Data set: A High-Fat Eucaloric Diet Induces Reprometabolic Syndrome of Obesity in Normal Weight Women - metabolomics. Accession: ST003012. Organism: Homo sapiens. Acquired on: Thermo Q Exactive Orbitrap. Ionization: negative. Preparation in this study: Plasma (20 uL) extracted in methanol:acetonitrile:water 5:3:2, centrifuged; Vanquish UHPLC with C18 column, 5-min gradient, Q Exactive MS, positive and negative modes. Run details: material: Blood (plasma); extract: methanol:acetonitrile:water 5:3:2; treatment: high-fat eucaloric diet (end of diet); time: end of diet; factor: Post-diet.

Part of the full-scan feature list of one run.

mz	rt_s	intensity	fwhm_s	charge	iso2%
96.044	251	2.2e4	11	-	-
198.905	251	1.9e4	10	-	-
121.003	251	2.7e4	12	-	-
184.072	251	2.5e4	7	-	-
270.926	251	2.4e4	12	-	-
146.996	251	2.2e4	5	-	-
189.974	252	9.0e4	14	-	-
140.939	252	2.2e4	12	-	-
196.943	252	9.0e4	14	-	-
198.931	252	2.0e4	6	-	-
240.871	253	3.6e5	36	-	-
236.870	253	1.5e5	36	-	-
168.948	253	3.7e4	22	-	-
258.944	253	3.4e4	13	-	-
259.819	253	2.3e4	5	-	-
228.915	253	2.1e4	2	-	-
126.904	253	1.8e4	3	-	-
239.871	253	1.4e5	36	-	-
116.914	253	2.4e4	8	-	-
115.002	253	2.2e4	29	-	-
131.044	253	2.0e4	3	-	-
262.939	253	1.7e4	2	-	-
116.948	253	2.2e4	10	-	-
90.932	253	1.8e4	5	-	-
176.057	254	2.7e4	3	-	-
110.071	254	2.2e4	2	-	-
217.073	256	1.8e4	7	-	-
212.937	256	2.4e4	9	-	-
87.027	256	1.4e4	3	-	-
253.866	256	2.3e4	31	-	-
90.026	256	2.0e4	17	-	-
242.943	256	1.9e4	6	-	-
290.935	256	1.7e4	3	-	-
135.038	257	2.6e4	5	-	-
131.045	257	2.6e4	5	-	-
143.035	257	1.8e4	3	-	-
276.879	257	1.6e4	21	-	-
241.870	257	1.9e4	3	-	-
237.871	257	2.4e5	36	-	-
96.976	257	8.4e4	3	-	-
162.030	257	4.0e4	21	-	-
167.045	257	3.8e4	15	-	-
184.889	257	2.7e4	18	-	-
96.027	257	2.6e4	5	-	-
111.007	257	2.4e4	9	-	-
130.050	257	2.2e4	5	-	-
142.943	257	2.1e4	7	-	-
197.067	257	2.1e4	6	-	-
183.934	257	2.0e4	7	-	-
173.056	257	2.0e4	2	-	-
115.943	257	1.8e4	2	-	-
126.904	257	1.7e4	2	-	-
372.809	257	1.6e4	5	-	-
252.970	257	1.5e4	3	-	-
247.887	259	1.0e4	2	-	-
134.896	259	2.1e4	2	-	-
260.818	259	1.8e4	5	-	-
348.999	259	1.7e4	9	-	-
269.983	259	1.7e4	5	-	-
130.928	259	1.4e4	4	-	-
116.924	261	8.1e4	7	-	-
125.071	261	1.2e4	7	-	-
212.961	261	1.2e4	5	-	-
138.019	262	1.8e4	6	-	-
312.898	262	1.4e4	4	-	-
141.055	262	1.2e4	5	-	-
115.943	262	1.2e4	6	-	-
142.928	262	1.2e4	3	-	-
100.998	262	9.3e4	2	-	-
96.976	262	7.9e4	6	-	-
182.961	262	1.3e4	5	-	-
164.888	262	1.2e4	4	-	-
165.030	262	1.1e4	17	-	-
183.052	262	1.0e4	4	-	-
189.041	263	1.5e4	5	-	-
255.866	263	1.4e4	16	-	-
142.974	263	1.4e4	33	-	-
185.056	263	1.3e4	6	-	-
197.067	263	1.2e4	22	-	-
198.905	263	1.2e4	5	-	-
252.865	263	1.5e4	20	-	-
189.888	263	1.3e4	5	-	-
207.052	263	1.1e4	8	-	-
109.014	264	1.2e4	2	-	-
177.967	264	1.2e4	4	-	-
100.998	265	1.3e5	2	-	-
254.865	265	2.6e4	27	-	-
172.949	265	1.6e4	6	-	-
190.062	265	1.5e4	11	-	-
183.934	265	1.3e4	32	-	-
187.097	265	1.3e4	5	-	-
293.892	265	1.3e4	2	-	-
137.966	265	1.2e4	4	-	-
107.037	265	1.2e4	6	-	-
85.998	265	1.2e4	2	-	-
235.872	265	1.1e4	3	-	-
90.932	265	1.1e4	22	-	-
122.035	265	2.9e5	20	-	-
256.866	265	3.5e4	32	-	-
250.867	265	2.0e4	23	-	-
